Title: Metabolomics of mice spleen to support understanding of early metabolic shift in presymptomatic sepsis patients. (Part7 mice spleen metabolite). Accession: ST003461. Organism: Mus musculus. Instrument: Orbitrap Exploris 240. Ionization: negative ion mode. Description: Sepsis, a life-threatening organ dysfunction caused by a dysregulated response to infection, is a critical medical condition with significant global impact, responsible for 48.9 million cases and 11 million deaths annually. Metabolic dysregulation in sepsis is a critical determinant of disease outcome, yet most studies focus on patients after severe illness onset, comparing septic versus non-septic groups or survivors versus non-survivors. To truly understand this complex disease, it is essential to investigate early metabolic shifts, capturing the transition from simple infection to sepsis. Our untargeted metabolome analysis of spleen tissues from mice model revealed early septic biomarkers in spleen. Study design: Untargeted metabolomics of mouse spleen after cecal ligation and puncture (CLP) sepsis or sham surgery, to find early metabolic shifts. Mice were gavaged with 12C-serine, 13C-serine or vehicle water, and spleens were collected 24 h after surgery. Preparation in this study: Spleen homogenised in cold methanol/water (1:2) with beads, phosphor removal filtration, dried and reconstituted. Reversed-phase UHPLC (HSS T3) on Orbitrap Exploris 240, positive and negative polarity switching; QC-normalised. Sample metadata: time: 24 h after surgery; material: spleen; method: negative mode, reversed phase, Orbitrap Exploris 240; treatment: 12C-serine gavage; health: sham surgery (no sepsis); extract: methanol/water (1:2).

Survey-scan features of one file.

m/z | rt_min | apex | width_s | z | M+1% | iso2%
147.939 | 11.66 | 3.5e4 | 18 | - | - | -
294.954 | 11.67 | 5.6e4 | 83 | - | - | -
274.859 | 11.67 | 5.1e4 | 129 | - | - | -
270.971 | 11.67 | 4.3e4 | 47 | - | - | -
154.974 | 11.67 | 3.3e4 | 11 | - | - | -
407.879 | 11.67 | 3.2e4 | 9 | - | - | -
102.934 | 11.68 | 7.5e4 | 6 | - | - | -
235.827 | 11.68 | 4.4e4 | 8 | - | - | -
312.837 | 11.68 | 4.3e4 | 15 | - | - | -
518.831 | 11.68 | 4.2e4 | 24 | - | - | -
181.907 | 11.68 | 3.3e4 | 3 | - | - | -
178.904 | 11.69 | 3.7e4 | 16 | - | - | -
251.938 | 11.71 | 3.9e4 | 10 | - | - | -
271.874 | 11.71 | 3.9e4 | 45 | - | - | -
582.881 | 11.71 | 3.7e4 | 28 | - | - | -
327.906 | 11.72 | 3.8e4 | 30 | - | - | -
538.801 | 11.72 | 3.6e4 | 12 | - | - | -
517.779 | 11.72 | 3.6e4 | 7 | - | - | -
102.933 | 11.73 | 6.8e4 | 5 | - | - | -
672.026 | 11.73 | 3.9e4 | 5 | - | - | -
218.952 | 11.73 | 3.9e4 | 63 | - | - | -
261.881 | 11.73 | 3.7e4 | 6 | - | - | -
187.873 | 11.73 | 3.5e4 | 9 | - | - | -
778.711 | 11.73 | 3.4e4 | 17 | - | - | -
228.897 | 11.73 | 3.4e4 | 8 | - | - | -
204.974 | 11.73 | 3.4e4 | 31 | - | - | -
644.850 | 11.73 | 3.4e4 | 4 | - | - | -
680.058 | 11.74 | 8.5e4 | 5 | 1 | 61 | -
342.854 | 11.74 | 4.2e4 | 84 | - | - | -
404.954 | 11.74 | 3.7e4 | 15 | - | - | -
594.838 | 11.74 | 3.6e4 | 9 | - | - | -
220.945 | 11.74 | 3.5e4 | 13 | - | - | -
464.164 | 11.75 | 4.2e4 | 37 | - | - | -
550.799 | 11.75 | 4.0e4 | 5 | - | - | -
209.918 | 11.75 | 3.8e4 | 5 | - | - | -
591.762 | 11.75 | 3.3e4 | 11 | - | - | -
670.029 | 11.76 | 6.3e4 | 5 | - | - | -
157.863 | 11.76 | 3.2e4 | 10 | - | - | -
790.696 | 11.76 | 3.2e4 | 8 | - | - | -
744.785 | 11.77 | 3.1e4 | 6 | - | - | -
372.901 | 11.78 | 4.3e4 | 57 | - | - | -
308.864 | 11.78 | 4.1e4 | 30 | - | - | -
276.896 | 11.78 | 4.0e4 | 10 | - | - | -
182.902 | 11.79 | 3.5e4 | 5 | - | - | -
611.717 | 11.80 | 3.6e4 | 7 | - | - | -
219.951 | 11.81 | 1.2e5 | 7 | - | - | -
325.907 | 11.81 | 4.0e4 | 20 | - | - | -
156.895 | 11.81 | 3.8e4 | 10 | - | - | -
101.981 | 11.81 | 3.6e4 | 13 | - | - | -
260.902 | 11.81 | 3.2e4 | 7 | - | - | -
455.787 | 11.81 | 3.2e4 | 12 | - | - | -
318.799 | 11.83 | 3.2e4 | 6 | - | - | -
186.853 | 11.83 | 3.1e4 | 16 | - | - | -
102.934 | 11.84 | 8.4e4 | 6 | - | - | -
452.923 | 11.84 | 4.5e4 | 125 | - | - | -
191.946 | 11.84 | 4.0e4 | 7 | - | - | -
302.874 | 11.84 | 3.9e4 | 32 | - | - | -
181.907 | 11.84 | 3.3e4 | 7 | - | - | -
187.098 | 11.85 | 4.4e4 | 18 | - | - | -
483.791 | 11.85 | 3.3e4 | 7 | - | - | -
641.777 | 11.86 | 4.4e4 | 5 | - | - | -
219.951 | 11.87 | 1.1e5 | 9 | - | - | -
748.724 | 11.87 | 3.8e4 | 11 | - | - | -
130.984 | 11.88 | 3.3e4 | 39 | - | - | -
556.720 | 11.89 | 3.7e4 | 5 | - | - | -
154.974 | 11.89 | 3.2e4 | 5 | - | - | -
468.816 | 11.90 | 3.6e4 | 28 | - | - | -
250.884 | 11.90 | 3.5e4 | 10 | - | - | -
657.717 | 11.90 | 3.3e4 | 6 | - | - | -
778.712 | 11.90 | 3.2e4 | 7 | - | - | -
102.933 | 11.91 | 7.8e4 | 6 | - | - | -
365.884 | 11.91 | 4.6e4 | 56 | - | - | -
256.921 | 11.91 | 3.6e4 | 12 | - | - | -
128.871 | 11.91 | 3.5e4 | 15 | - | - | -
474.781 | 11.92 | 3.8e4 | 17 | - | - | -
138.899 | 11.92 | 3.4e4 | 8 | - | - | -
488.778 | 11.93 | 4.2e4 | 9 | - | - | -
130.939 | 11.93 | 3.5e4 | 11 | - | - | -
147.942 | 11.93 | 3.4e4 | 17 | - | - | -
115.921 | 11.95 | 1.8e5 | 22 | - | - | -
241.914 | 11.95 | 9.3e4 | 7 | - | - | -
87.925 | 11.95 | 5.9e4 | 29 | - | - | -
165.894 | 11.95 | 5.9e4 | 24 | - | - | -
201.867 | 11.95 | 5.1e4 | 9 | - | - | -
673.742 | 11.95 | 4.2e4 | 43 | - | - | -
350.858 | 11.95 | 3.8e4 | 10 | - | - | -
114.949 | 11.95 | 3.6e4 | 33 | - | - | -
617.768 | 11.95 | 3.2e4 | 3 | - | - | -
223.901 | 11.96 | 1.4e5 | 24 | - | - | -
349.903 | 11.96 | 5.3e4 | 102 | - | - | -
426.829 | 11.96 | 4.2e4 | 26 | - | - | -
561.865 | 11.96 | 3.7e4 | 42 | - | - | -
218.868 | 11.96 | 3.5e4 | 10 | - | - | -
141.936 | 11.96 | 3.4e4 | 27 | - | - | -
557.813 | 11.96 | 3.4e4 | 15 | - | - | -
219.846 | 11.97 | 5.0e4 | 73 | - | - | -
157.863 | 11.97 | 3.7e4 | 29 | - | - | -
355.849 | 11.97 | 3.7e4 | 5 | - | - | -
340.203 | 11.97 | 3.6e4 | 29 | - | - | -
276.896 | 11.97 | 3.3e4 | 15 | - | - | -
276.874 | 11.98 | 5.0e4 | 43 | - | - | -
274.960 | 11.98 | 4.1e4 | 7 | - | - | -
306.860 | 11.98 | 3.7e4 | 12 | - | - | -
324.908 | 11.98 | 3.4e4 | 5 | - | - | -
182.902 | 11.98 | 3.3e4 | 6 | - | - | -
263.866 | 11.99 | 5.9e4 | 18 | - | - | -
244.884 | 11.99 | 4.1e4 | 11 | - | - | -
522.777 | 11.99 | 3.8e4 | 20 | - | - | -
173.876 | 11.99 | 3.3e4 | 32 | - | - | -
172.894 | 11.99 | 3.3e4 | 20 | - | - | -
191.937 | 11.99 | 3.1e4 | 14 | - | - | -
199.887 | 12.00 | 4.9e4 | 11 | - | - | -
679.705 | 12.00 | 3.3e4 | 8 | - | - | -
222.841 | 12.01 | 5.1e4 | 11 | - | - | -
86.947 | 12.01 | 4.7e4 | 10 | - | - | -
142.929 | 12.01 | 4.6e4 | 21 | - | - | -
171.947 | 12.01 | 4.6e4 | 56 | - | - | -
131.944 | 12.01 | 4.1e4 | 26 | - | - | -
418.846 | 12.01 | 4.1e4 | 34 | - | - | -
187.098 | 12.01 | 3.4e4 | 12 | - | - | -
744.785 | 12.02 | 3.5e4 | 11 | - | - | -
406.862 | 12.03 | 5.1e4 | 88 | - | - | -
176.949 | 12.03 | 4.0e4 | 45 | - | - | -
147.935 | 12.04 | 4.1e4 | 22 | - | - | -
318.798 | 12.04 | 3.6e4 | 13 | - | - | -
189.940 | 12.04 | 3.2e4 | 13 | - | - | -
319.890 | 12.04 | 3.2e4 | 5 | - | - | -
102.934 | 12.06 | 7.9e4 | 11 | - | - | -
238.858 | 12.06 | 3.2e4 | 9 | - | - | -
619.767 | 12.08 | 3.9e4 | 9 | - | - | -
220.945 | 12.08 | 3.2e4 | 11 | - | - | -
290.890 | 12.10 | 3.5e4 | 13 | - | - | -
200.859 | 12.11 | 1.3e5 | 3 | - | - | -
212.911 | 12.11 | 1.3e5 | 13 | - | - | -
312.837 | 12.11 | 6.4e4 | 7 | - | - | -
142.929 | 12.11 | 4.8e4 | 11 | - | - | -
201.867 | 12.11 | 4.7e4 | 13 | - | - | -
199.851 | 12.11 | 4.4e4 | 6 | - | - | -
136.892 | 12.11 | 4.4e4 | 13 | - | - | -
216.870 | 12.11 | 4.0e4 | 61 | - | - | -
404.954 | 12.11 | 3.7e4 | 10 | - | - | -
166.921 | 12.11 | 3.7e4 | 5 | - | - | -
235.827 | 12.11 | 3.5e4 | 15 | - | - | -
225.890 | 12.11 | 3.1e4 | 9 | - | - | -
269.877 | 12.12 | 6.1e4 | 185 | - | - | -
89.941 | 12.12 | 4.5e4 | 15 | - | - | -
468.816 | 12.12 | 4.2e4 | 14 | - | - | -
455.786 | 12.12 | 4.1e4 | 10 | - | - | -
550.799 | 12.12 | 3.9e4 | 45 | - | - | -
147.939 | 12.12 | 3.6e4 | 33 | - | - | -
517.779 | 12.12 | 3.5e4 | 11 | - | - | -
197.939 | 12.12 | 3.5e4 | 7 | - | - | -
403.849 | 12.12 | 3.3e4 | 6 | - | - | -
100.953 | 12.12 | 3.2e4 | 8 | - | - | -
251.938 | 12.13 | 4.3e4 | 68 | - | - | -
437.814 | 12.13 | 3.5e4 | 18 | - | - | -
148.939 | 12.13 | 3.3e4 | 5 | - | - | -
219.951 | 12.14 | 1.2e5 | 17 | - | - | -
306.924 | 12.14 | 4.3e4 | 11 | - | - | -
556.720 | 12.14 | 4.1e4 | 7 | - | - | -
538.802 | 12.14 | 4.0e4 | 15 | - | - | -
181.908 | 12.14 | 3.7e4 | 18 | - | - | -
350.858 | 12.14 | 3.7e4 | 19 | - | - | -
264.889 | 12.14 | 3.4e4 | 12 | - | - | -
342.825 | 12.14 | 3.1e4 | 7 | - | - | -
178.961 | 12.15 | 3.9e4 | 18 | - | - | -
102.934 | 12.17 | 9.1e4 | 11 | - | - | -
349.867 | 12.17 | 5.4e4 | 64 | - | - | -
557.871 | 12.17 | 3.9e4 | 53 | - | - | -
186.934 | 12.17 | 3.8e4 | 31 | - | - | -
262.858 | 12.18 | 3.8e4 | 23 | - | - | -
450.842 | 12.18 | 3.4e4 | 12 | - | - | -
756.741 | 12.18 | 3.3e4 | 8 | - | - | -
451.808 | 12.20 | 4.0e4 | 71 | - | - | -
672.780 | 12.20 | 3.9e4 | 17 | - | - | -
203.074 | 12.20 | 3.8e4 | 7 | - | - | -
305.870 | 12.20 | 3.5e4 | 48 | - | - | -
221.842 | 12.21 | 3.3e4 | 5 | - | - | -
320.834 | 12.21 | 3.2e4 | 20 | - | - | -
327.831 | 12.22 | 3.6e4 | 3 | - | - | -
228.897 | 12.23 | 3.5e4 | 17 | - | - | -
544.819 | 12.24 | 4.0e4 | 19 | - | - | -
519.778 | 12.24 | 3.9e4 | 9 | - | - | -
209.918 | 12.25 | 4.3e4 | 7 | - | - | -
244.884 | 12.25 | 3.4e4 | 4 | - | - | -
223.901 | 12.26 | 1.2e5 | 26 | - | - | -
102.934 | 12.26 | 9.7e4 | 13 | - | - | -
463.890 | 12.26 | 3.5e4 | 8 | - | - | -
343.894 | 12.27 | 3.9e4 | 12 | - | - | -
199.887 | 12.27 | 3.8e4 | 16 | - | - | -
276.896 | 12.27 | 3.6e4 | 5 | - | - | -
250.900 | 12.27 | 3.3e4 | 6 | - | - | -
778.711 | 12.27 | 3.2e4 | 13 | - | - | -
644.851 | 12.27 | 3.2e4 | 4 | - | - | -
462.879 | 12.29 | 8.0e4 | 13 | - | - | -
146.884 | 12.29 | 3.7e4 | 24 | - | - | -
617.767 | 12.29 | 3.5e4 | 16 | - | - | -
414.851 | 12.29 | 3.2e4 | 7 | - | - | -
535.807 | 12.30 | 3.5e4 | 5 | - | - | -
556.720 | 12.30 | 3.1e4 | 5 | - | - | -
